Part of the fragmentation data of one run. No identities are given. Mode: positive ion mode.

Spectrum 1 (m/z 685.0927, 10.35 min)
117.0827 658
388.2155 756
389.2244 707
417.2351 999
447.2627 777
475.2747 725
475.7733 840
504.2938 687
628.7163 707
629.0463 649

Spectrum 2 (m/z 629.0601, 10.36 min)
371.2238 10
389.2290 16
438.2627 15
447.2696 18
467.2794 11
505.3074 18
563.3418 16
621.3829 15
622.3861 10
629.0602 999

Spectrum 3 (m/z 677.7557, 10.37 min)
366.2070 11
389.2281 13
447.2666 17
496.2993 11
505.3104 18
621.3854 12
629.0602 12
629.7269 11
651.3960 10
677.7557 999

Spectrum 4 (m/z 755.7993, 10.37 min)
117.0851 17
519.3022 16
677.4185 14
692.0911 21
706.7646 27
707.1033 34
707.4352 22
707.7629 16
739.4390 16
755.7999 999

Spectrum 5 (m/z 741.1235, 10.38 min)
379.2147 17
417.2410 15
419.2399 21
446.7527 17
453.2649 19
692.0946 23
692.4277 78
692.7624 78
693.0958 25
741.1255 999

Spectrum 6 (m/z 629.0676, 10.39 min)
117.0858 10
380.2285 12
389.2346 26
438.2695 11
447.2726 23
505.3147 15
506.3121 9
563.3531 18
621.3940 14
629.0676 999

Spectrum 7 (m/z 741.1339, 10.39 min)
395.2343 16
417.2442 14
446.7609 15
461.2610 14
677.4248 13
692.1024 25
692.4351 43
692.7725 44
693.1033 17
741.1332 999

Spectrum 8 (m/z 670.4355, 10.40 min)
117.0854 695
389.2324 765
395.2350 519
419.2447 610
424.2512 695
438.2688 606
447.2740 999
453.2750 746
482.2959 744
511.3133 517

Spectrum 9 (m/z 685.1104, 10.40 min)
186.1164 738
347.1894 732
389.2357 861
446.2645 979
467.2839 808
475.2867 896
629.0645 752
629.4017 826
663.0865 999
683.0843 761

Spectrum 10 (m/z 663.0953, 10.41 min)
108.0827 24
186.1152 17
373.2221 15
389.2383 26
433.2631 15
447.2757 20
489.3115 17
549.3405 16
621.3951 17
663.0958 999

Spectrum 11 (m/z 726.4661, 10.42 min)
419.2411 18
424.2566 21
453.2703 20
505.3175 19
677.4354 30
677.7703 75
678.1027 84
678.4393 28
707.4487 20
726.4675 999

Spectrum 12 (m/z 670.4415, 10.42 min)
361.2069 643
389.2400 678
419.2496 676
424.2568 999
424.7632 513
453.2844 538
477.2911 593
482.2979 827
511.3170 643
540.3381 588

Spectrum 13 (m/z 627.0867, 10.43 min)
331.1968 685
389.2369 841
438.2724 791
438.7821 699
447.2811 853
467.2949 733
505.3232 999
525.3280 633
563.3578 666
621.3979 982

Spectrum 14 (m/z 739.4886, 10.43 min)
117.0881 519
438.2725 518
692.1086 571
692.4501 802
692.7766 713
735.7968 999
736.1305 745
736.4648 568
736.8006 564
737.4718 505

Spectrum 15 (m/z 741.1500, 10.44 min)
371.2370 11
432.2611 13
460.2895 14
461.2804 12
467.2993 14
490.3068 14
519.3206 13
548.3387 12
621.4079 12
741.1501 999

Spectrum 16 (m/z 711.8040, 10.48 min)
446.2823 15
505.3255 17
662.7768 21
663.1073 23
663.4379 56
663.7760 19
678.4344 13
692.1297 15
710.2163 13
711.8041 999

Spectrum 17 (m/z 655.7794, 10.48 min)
117.0892 779
389.2436 592
402.2511 851
409.7667 522
431.2722 999
433.2698 701
447.2852 603
460.2937 921
467.2979 549
547.3538 529

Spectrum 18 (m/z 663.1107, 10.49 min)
186.1188 7
375.2311 6
389.2475 8
402.2547 7
433.2678 9
447.2877 7
460.3022 8
563.3692 7
621.4131 11
663.1106 999

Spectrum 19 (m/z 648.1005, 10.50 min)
380.2401 20
389.2448 28
409.2658 28
438.2792 20
447.2876 28
467.3039 19
621.4155 19
645.4188 19
645.9131 18
648.1006 999

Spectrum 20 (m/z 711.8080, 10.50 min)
117.0901 11
389.2501 12
447.2874 17
475.3007 10
505.3262 11
637.4012 11
662.7772 11
663.1145 23
663.4420 23
711.8088 999

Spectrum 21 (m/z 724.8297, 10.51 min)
175.1323 345
186.1196 350
389.2452 489
447.2933 452
468.2931 408
497.3177 364
563.3701 427
721.1435 999
721.4749 406
721.8045 681

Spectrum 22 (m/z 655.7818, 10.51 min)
117.0913 894
373.2350 771
375.2307 817
389.2472 808
409.2664 887
431.2762 999
433.2713 705
438.2799 705
447.2887 945
489.3130 829

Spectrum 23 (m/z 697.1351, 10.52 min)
175.1313 23
361.2144 17
389.2588 20
482.3133 22
487.3229 19
648.4355 46
648.7668 46
649.1028 19
677.7843 29
697.1351 999

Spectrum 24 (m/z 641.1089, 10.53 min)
117.0907 594
380.2422 462
389.2492 573
409.2635 999
409.7653 408
438.2852 747
447.2909 817
467.3059 475
496.3263 391
505.3297 463

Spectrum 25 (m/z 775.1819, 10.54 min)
453.2903 27
663.1085 27
697.1367 28
711.8059 39
726.1509 99
726.4831 116
726.8184 79
727.1590 71
727.4844 26
775.1833 999

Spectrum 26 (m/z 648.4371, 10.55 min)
389.2479 17
409.2631 15
438.2844 18
447.2895 14
467.3078 12
505.3299 12
645.4183 11
645.6697 19
645.9177 21
648.4374 999

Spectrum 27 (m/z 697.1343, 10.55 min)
409.2625 16
424.2665 12
424.7673 11
438.2848 11
447.2898 12
563.3691 12
648.4360 29
648.7676 19
649.1019 20
697.1357 999

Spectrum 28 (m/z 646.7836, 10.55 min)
117.0898 637
389.2475 892
409.2640 850
438.2819 692
447.2875 999
467.3053 764
467.8084 580
505.3328 990
563.3756 776
621.4153 710

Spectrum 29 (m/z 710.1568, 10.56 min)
389.2474 445
417.2587 454
438.2848 368
446.2808 437
447.2878 355
475.3065 391
637.4067 402
663.1051 999
663.4449 399
706.8015 556

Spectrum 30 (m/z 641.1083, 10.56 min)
117.0896 638
380.2435 684
389.2461 999
409.2642 607
438.2828 972
447.2901 966
467.3062 705
496.3245 658
505.3300 605
525.3469 489

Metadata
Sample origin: Mus musculus
MS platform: maXis
Material: feces
Method: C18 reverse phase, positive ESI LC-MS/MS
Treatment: GOS in drinking water
Time: day of treatment: d4
Treatment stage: Treatment
Accession: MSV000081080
